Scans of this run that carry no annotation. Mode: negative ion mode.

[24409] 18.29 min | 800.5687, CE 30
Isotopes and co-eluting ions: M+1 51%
148.9525 / 100.0, 281.2482 / 43.0, 295.2644 / 17.3, 339.3265 / 14.4, 325.3116 / 5.9, 281.2849 / 3.3, 253.2164 / 2.6, 140.0114 / 2.5, 148.9305 / 1.9, 149.8218 / 1.6, 226.7422 / 1.6, 590.5265 / 1.5, 193.0334 / 1.5, 301.0068 / 1.3

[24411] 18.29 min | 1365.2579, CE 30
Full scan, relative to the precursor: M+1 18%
651.6129 / 100.0, 652.6174 / 84.9, 650.6074 / 51.6, 653.6211 / 35.3, 1321.4326 / 4.8, 690.6322 / 3.7, 226.7701 / 3.7, 918.1232 / 3.6, 208.1791 / 3.6, 210.1111 / 3.4, 463.6966 / 3.4

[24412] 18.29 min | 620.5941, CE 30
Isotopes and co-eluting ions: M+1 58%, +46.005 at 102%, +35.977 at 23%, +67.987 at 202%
620.5984 / 100.0, 378.3740 / 91.4, 223.2066 / 27.7, 590.5888 / 24.1, 335.3319 / 23.4, 352.3581 / 20.3, 249.2223 / 20.3, 394.3687 / 15.5, 353.3420 / 13.5, 588.5728 / 13.0, 572.5772 / 10.0, 379.3763 / 8.3, 68.9555 / 5.4, 254.2486 / 4.5

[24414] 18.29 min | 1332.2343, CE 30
650.6094 / 100.0, 651.6123 / 12.7, 408.3876 / 4.1, 620.5946 / 2.9, 632.5950 / 2.6, 323.3765 / 2.3

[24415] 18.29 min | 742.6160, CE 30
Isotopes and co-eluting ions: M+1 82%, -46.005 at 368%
121.0294 / 100.0, 682.6355 / 62.7, 91.0035 / 40.2, 650.6097 / 20.0, 89.0240 / 15.0, 397.3688 / 8.5, 683.6387 / 7.8, 651.6086 / 5.3, 440.4130 / 4.8, 281.2486 / 4.3, 737.8274 / 3.7

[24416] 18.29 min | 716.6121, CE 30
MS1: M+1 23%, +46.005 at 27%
379.8511 / 100.0, 107.7893 / 83.2, 140.3111 / 82.1, 99.2233 / 78.3

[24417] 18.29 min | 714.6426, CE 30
654.6269 / 100.0, 653.6216 / 15.4, 652.6251 / 12.3, 423.4042 / 8.5, 424.4051 / 7.5, 410.3965 / 7.3, 411.4009 / 7.3, 412.4030 / 7.2, 618.6111 / 6.8, 253.2184 / 5.3, 636.6220 / 4.8, 422.4035 / 4.7, 254.2214 / 4.6, 368.3677 / 4.6

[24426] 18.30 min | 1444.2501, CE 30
559.4462 / 100.0, 170.6560 / 91.5, 679.2703 / 90.8, 373.0311 / 83.4

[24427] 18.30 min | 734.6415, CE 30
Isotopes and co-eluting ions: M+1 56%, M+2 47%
83.0249 / 100.0, 112.9853 / 29.3, 141.3218 / 3.3, 454.7322 / 3.2, 231.4775 / 3.1, 78.7004 / 3.0, 79.6290 / 3.0, 84.4329 / 2.9

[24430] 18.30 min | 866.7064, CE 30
215.0926 / 100.0, 650.6094 / 11.4, 171.1033 / 11.1, 215.0554 / 10.0, 215.1314 / 5.4, 213.1499 / 5.3, 799.7974 / 5.0, 278.2977 / 4.6

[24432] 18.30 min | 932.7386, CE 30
650.6108 / 100.0, 480.4431 / 73.7, 610.0046 / 27.9, 397.6725 / 25.7, 353.0211 / 25.0, 399.0075 / 23.2

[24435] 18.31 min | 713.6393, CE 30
653.6227 / 100.0, 652.6180 / 13.6, 411.4035 / 10.1, 423.4043 / 9.1, 410.3972 / 8.3, 253.2170 / 7.2, 654.6269 / 6.9, 651.6129 / 6.6, 422.4013 / 4.6, 367.3585 / 4.3, 617.6051 / 4.0, 368.3595 / 4.0, 635.6068 / 3.4, 254.2209 / 2.7

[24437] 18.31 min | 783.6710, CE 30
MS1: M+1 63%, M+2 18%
131.0350 / 100.0, 131.0718 / 30.1, 133.0518 / 28.9, 642.8285 / 23.1

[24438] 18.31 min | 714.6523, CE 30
654.6273 / 100.0, 653.6215 / 14.6, 411.4024 / 12.1, 652.6174 / 10.0, 410.3994 / 8.4, 423.4073 / 7.5, 412.4084 / 7.1, 424.4084 / 6.6, 253.2182 / 6.5, 655.6368 / 6.0, 254.2219 / 5.1, 368.3637 / 4.9, 422.4000 / 4.4, 409.3888 / 4.0

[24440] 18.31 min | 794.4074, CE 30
141.0168 / 100.0, 143.0354 / 16.0, 142.0203 / 12.4, 776.4835 / 5.0, 143.0219 / 4.9, 143.0726 / 3.4, 173.0453 / 3.2, 99.0454 / 2.6, 714.1848 / 2.6, 492.2898 / 2.2, 95.9526 / 2.1

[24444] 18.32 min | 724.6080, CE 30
664.6270 / 100.0, 524.9905 / 58.4, 103.0402 / 55.7, 301.7806 / 51.1, 116.0212 / 49.0, 635.3621 / 47.0, 162.0886 / 46.5, 426.5229 / 46.4

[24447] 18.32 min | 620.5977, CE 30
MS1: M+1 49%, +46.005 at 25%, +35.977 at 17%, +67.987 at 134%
379.3775 / 100.0, 378.3738 / 60.7, 591.5922 / 38.3, 223.2067 / 30.1, 589.5751 / 23.3, 573.5823 / 20.1, 336.3355 / 19.6, 353.3628 / 18.4, 249.2223 / 18.2, 352.3592 / 17.3, 335.3318 / 16.2, 395.3685 / 14.7, 224.2091 / 14.5, 250.2257 / 12.7

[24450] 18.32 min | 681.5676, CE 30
621.6022 / 100.0, 379.3773 / 21.2, 378.3740 / 16.0, 591.5909 / 10.3, 620.5988 / 9.1, 223.2068 / 7.5, 589.5750 / 7.0, 622.6054 / 6.7, 397.3691 / 5.7, 249.2225 / 5.7, 353.3615 / 5.4, 335.3320 / 4.8, 352.3584 / 4.6, 336.3350 / 4.3

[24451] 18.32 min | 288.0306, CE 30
59.0138 / 100.0, 227.9732 / 17.0, 203.9730 / 12.2, 185.9642 / 4.5, 228.9821 / 4.3, 146.1031 / 1.7, 217.0462 / 1.7, 61.9451 / 1.5

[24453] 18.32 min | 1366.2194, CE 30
652.6205 / 100.0, 651.6151 / 86.2, 653.6250 / 59.5, 650.6183 / 51.7

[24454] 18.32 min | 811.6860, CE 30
100.9335 / 100.0, 158.9754 / 65.1, 101.9336 / 23.1, 159.9760 / 20.1, 97.0659 / 6.7, 159.0659 / 5.7, 102.9319 / 2.1, 101.0244 / 2.0, 160.9748 / 1.5, 115.9206 / 1.5

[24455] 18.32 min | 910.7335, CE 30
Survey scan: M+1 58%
259.1196 / 100.0, 513.0200 / 12.7, 717.8134 / 11.7, 346.8390 / 10.6, 231.9380 / 10.5

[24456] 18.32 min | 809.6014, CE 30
100.9335 / 100.0, 158.9754 / 70.7, 98.9390 / 9.7, 157.0504 / 8.2, 156.9811 / 5.1, 159.0662 / 3.6, 115.9210 / 3.3, 97.0661 / 2.3, 158.0549 / 2.1, 101.0246 / 1.8, 113.0613 / 1.7, 508.9015 / 1.2, 578.0020 / 1.1, 337.7309 / 1.1

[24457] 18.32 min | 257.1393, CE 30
257.1411 / 100.0, 153.0919 / 75.3, 197.0827 / 64.3, 129.9667 / 58.8, 80.9781 / 58.4, 188.7784 / 53.5, 97.0665 / 51.7

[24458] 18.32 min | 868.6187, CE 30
215.0932 / 100.0, 217.0031 / 70.8, 217.1071 / 62.8, 216.0950 / 52.1, 217.0730 / 45.4, 397.4300 / 32.7, 360.8022 / 26.9

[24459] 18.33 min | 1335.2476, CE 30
682.6340 / 100.0, 683.6378 / 96.7, 650.6118 / 19.0, 397.3716 / 16.8, 651.6121 / 16.2, 261.0636 / 14.2, 628.5065 / 13.7

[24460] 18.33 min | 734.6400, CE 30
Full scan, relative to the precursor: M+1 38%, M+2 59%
83.0249 / 100.0, 676.6251 / 48.9, 112.9859 / 44.8, 602.2001 / 11.3, 400.7913 / 11.1, 132.1678 / 11.1, 358.0770 / 10.6

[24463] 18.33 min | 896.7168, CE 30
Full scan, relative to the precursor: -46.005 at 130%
245.1027 / 100.0, 185.0832 / 27.0, 213.0779 / 22.8, 245.0735 / 20.6, 539.1859 / 20.3, 267.9459 / 20.3, 118.8724 / 20.0

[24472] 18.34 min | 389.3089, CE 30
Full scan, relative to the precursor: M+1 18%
59.0138 / 100.0, 184.6481 / 2.6, 87.0096 / 2.5, 169.2078 / 2.4, 133.6036 / 2.4, 93.1525 / 2.4

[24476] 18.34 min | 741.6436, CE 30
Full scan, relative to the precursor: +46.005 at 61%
682.6356 / 100.0, 397.3688 / 12.7, 440.4109 / 7.6, 452.4116 / 6.6, 89.0243 / 3.1, 396.3839 / 3.0, 121.0297 / 2.6, 351.3638 / 2.6, 253.2182 / 2.1, 241.2175 / 1.5, 650.6092 / 1.4, 422.4013 / 1.4, 664.6266 / 1.3, 383.3522 / 1.3

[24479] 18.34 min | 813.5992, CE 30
100.9331 / 100.0, 168.0432 / 71.5, 158.9758 / 65.3, 101.9340 / 41.3, 159.9769 / 38.3, 102.9317 / 30.2, 160.9756 / 17.2, 161.0456 / 16.2

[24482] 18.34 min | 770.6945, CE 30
303.2322 / 100.0, 119.0346 / 84.4, 87.0091 / 40.9, 148.9526 / 25.6, 304.2379 / 23.5, 152.9962 / 21.5, 309.2810 / 19.3, 323.2955 / 19.3, 88.0041 / 18.5, 167.0423 / 16.0, 439.2227 / 15.3, 354.6663 / 15.3, 309.0256 / 15.0, 226.1836 / 14.1

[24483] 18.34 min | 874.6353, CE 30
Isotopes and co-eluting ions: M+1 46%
141.0167 / 100.0, 801.6740 / 50.4, 168.0432 / 17.2, 801.5104 / 11.7, 498.6926 / 11.2, 464.7035 / 11.0, 467.5679 / 10.5

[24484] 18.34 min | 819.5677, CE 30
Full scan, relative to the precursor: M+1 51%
760.5500 / 100.0, 125.0606 / 71.2, 169.0503 / 52.1, 730.5427 / 48.8, 440.2654 / 41.8, 798.2315 / 35.3, 230.9007 / 34.7, 472.9921 / 33.5

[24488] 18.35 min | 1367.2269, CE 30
682.6446 / 100.0, 683.6422 / 86.0, 166.4834 / 23.1, 340.3834 / 22.6

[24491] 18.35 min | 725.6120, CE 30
304.0699 / 100.0, 112.8983 / 89.6

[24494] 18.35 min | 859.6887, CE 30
208.0736 / 100.0, 228.2919 / 46.8, 368.6054 / 46.5, 596.9516 / 44.1, 263.2215 / 39.7

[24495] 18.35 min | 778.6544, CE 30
127.0405 / 100.0, 127.0016 / 76.8, 83.0502 / 35.9, 94.9812 / 30.8

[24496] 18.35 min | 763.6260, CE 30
112.9855 / 100.0, 218.0956 / 22.6, 203.0715 / 7.1, 682.6345 / 6.7, 303.2345 / 5.8, 420.2937 / 5.3, 748.5792 / 5.1, 85.0200 / 4.7, 111.0828 / 4.6

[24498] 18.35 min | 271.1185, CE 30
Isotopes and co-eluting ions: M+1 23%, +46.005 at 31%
271.1932 / 100.0, 271.2268 / 97.1, 271.1197 / 70.7, 271.1583 / 53.7

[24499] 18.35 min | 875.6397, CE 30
801.6849 / 100.0, 168.0425 / 30.9, 141.0172 / 15.6, 802.6757 / 10.6, 442.4777 / 6.7, 95.0503 / 5.9, 285.2593 / 5.1, 242.0223 / 5.1

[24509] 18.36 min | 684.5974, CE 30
398.3722 / 100.0, 399.3740 / 59.5, 441.4141 / 49.5, 442.4167 / 47.0, 397.3698 / 41.8, 76.0720 / 36.2, 454.4174 / 35.5, 453.4128 / 31.7, 352.3671 / 29.8, 241.2179 / 23.0, 253.2184 / 21.7, 440.4066 / 18.7, 666.6318 / 18.4, 351.3651 / 17.3

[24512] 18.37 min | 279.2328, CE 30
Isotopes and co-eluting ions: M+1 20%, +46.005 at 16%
279.2328 / 100.0

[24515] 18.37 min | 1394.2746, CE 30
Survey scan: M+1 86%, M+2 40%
682.6367 / 100.0, 683.6390 / 86.0, 804.7559 / 49.5, 212.0616 / 47.7, 659.0981 / 46.1, 378.0988 / 42.8

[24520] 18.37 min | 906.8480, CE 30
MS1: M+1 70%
650.6125 / 100.0, 141.0172 / 72.2, 832.7033 / 39.5, 651.6118 / 28.1, 714.2853 / 16.3, 217.1649 / 14.6

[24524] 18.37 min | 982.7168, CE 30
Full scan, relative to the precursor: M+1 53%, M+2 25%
141.0169 / 100.0, 840.6946 / 52.5, 660.6359 / 20.4, 862.6785 / 19.5, 678.6428 / 12.4, 119.0345 / 9.8, 631.3018 / 6.0, 841.6946 / 5.8, 309.2155 / 5.4, 630.7795 / 5.4, 165.9528 / 5.3, 231.0308 / 5.3, 436.4192 / 5.2, 357.9056 / 5.2

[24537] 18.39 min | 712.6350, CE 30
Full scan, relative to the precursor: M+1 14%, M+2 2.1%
653.6230 / 100.0, 652.6199 / 19.3, 410.3968 / 11.2, 411.4016 / 9.7, 423.4023 / 7.0, 651.6125 / 6.8, 654.6172 / 6.6, 473.8438 / 6.3, 254.2204 / 6.1, 416.3192 / 6.0, 302.9719 / 5.4, 114.8752 / 5.2, 145.1030 / 5.2, 219.0093 / 5.2

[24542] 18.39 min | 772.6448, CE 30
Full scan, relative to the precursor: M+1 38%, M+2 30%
309.2800 / 100.0, 121.0294 / 71.3, 650.6100 / 49.7, 295.2643 / 33.1, 281.2497 / 18.8, 89.0246 / 14.1, 88.0041 / 12.2, 682.6409 / 11.4, 683.6412 / 7.4, 380.6741 / 7.0, 310.2828 / 6.6, 651.6089 / 6.0, 767.5875 / 5.5, 316.7249 / 5.2

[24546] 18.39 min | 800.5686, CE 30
295.2641 / 100.0, 267.2329 / 89.0, 353.3422 / 32.8, 325.3114 / 30.5, 281.2484 / 30.2, 339.3262 / 12.2, 196.0386 / 6.1, 148.9524 / 5.5, 140.0121 / 4.7, 295.3066 / 4.6, 268.2372 / 3.6, 682.6362 / 3.6, 296.2681 / 3.4, 117.0188 / 3.0

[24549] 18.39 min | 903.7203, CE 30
829.6819 / 100.0, 168.0436 / 68.3, 842.0460 / 30.2, 634.7371 / 29.4, 842.7012 / 24.6, 380.6888 / 23.1, 403.0966 / 22.3

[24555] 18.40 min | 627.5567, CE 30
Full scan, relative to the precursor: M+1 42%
362.0588 / 100.0, 199.7901 / 99.6, 621.8334 / 98.3, 345.3158 / 97.9, 140.9709 / 96.4, 353.9855 / 95.2, 513.0308 / 95.1, 134.8375 / 94.8, 513.3863 / 94.6, 239.8639 / 93.7, 307.8184 / 91.5, 472.7345 / 91.3, 132.9481 / 90.7, 232.8607 / 89.4

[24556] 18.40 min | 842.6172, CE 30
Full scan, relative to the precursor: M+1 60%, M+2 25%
100.9336 / 100.0, 158.9758 / 62.8, 168.0437 / 58.9, 101.9340 / 53.0, 159.9765 / 27.0, 102.9319 / 21.6, 159.0687 / 20.4, 787.4541 / 19.3, 281.2486 / 19.2, 392.7971 / 17.4, 394.9086 / 16.9, 307.7130 / 16.0

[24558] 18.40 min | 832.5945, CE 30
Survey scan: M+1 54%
148.9521 / 100.0, 292.1680 / 13.5, 648.6528 / 12.8, 149.1142 / 11.0, 158.9940 / 10.9, 710.8532 / 10.5

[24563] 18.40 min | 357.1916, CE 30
59.0139 / 100.0, 357.1884 / 54.1, 87.0085 / 35.0, 127.0767 / 30.3

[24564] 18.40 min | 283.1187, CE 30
59.0138 / 100.0

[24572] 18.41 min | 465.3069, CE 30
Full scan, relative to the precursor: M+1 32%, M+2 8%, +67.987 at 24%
59.0138 / 100.0, 405.2834 / 51.4, 61.9883 / 15.4, 57.0313 / 10.4, 378.2339 / 10.3, 349.2523 / 10.0, 101.8575 / 9.5, 234.1856 / 9.0

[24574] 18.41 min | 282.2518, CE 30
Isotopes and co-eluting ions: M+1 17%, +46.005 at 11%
282.2516 / 100.0, 266.0686 / 8.0, 189.6187 / 7.6, 63.4718 / 6.9, 67.0608 / 6.7, 277.5138 / 6.7, 144.5611 / 6.6, 92.4920 / 6.5

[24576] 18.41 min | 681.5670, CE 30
397.3685 / 100.0, 440.4117 / 63.9, 452.4110 / 52.2, 621.6025 / 38.9, 351.3646 / 36.5, 253.2186 / 18.1, 241.2188 / 17.7, 396.3851 / 17.5, 622.6019 / 15.9, 270.2451 / 15.0, 664.6266 / 14.6, 379.3671 / 10.9, 302.2671 / 9.4, 383.3533 / 8.3

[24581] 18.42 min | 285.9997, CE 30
59.0137 / 100.0, 70.9886 / 17.2

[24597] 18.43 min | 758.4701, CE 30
303.2329 / 100.0, 277.2174 / 36.5, 152.9962 / 22.5, 305.2458 / 19.3, 275.2024 / 17.3, 304.2369 / 16.7, 439.2273 / 7.0, 283.2644 / 6.4, 284.2707 / 5.0, 109.0671 / 4.1, 221.8605 / 3.8, 204.1248 / 3.7, 399.1749 / 3.7

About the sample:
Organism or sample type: Caenorhabditis elegans
Mass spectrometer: Thermo Orbitrap ID-X Tribrid
Sample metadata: medium: NGM plates with OP50, 51 mM NaCl; genotype: wild type; method: negative mode lipidomics, C18; time: day 1 adult; material: whole worms (day 1 adults); chromatography: Reversed phase; Thermo Accucore Vanquish C18+ UHPLC (100 x 2.1mm, 1.5um)
Project: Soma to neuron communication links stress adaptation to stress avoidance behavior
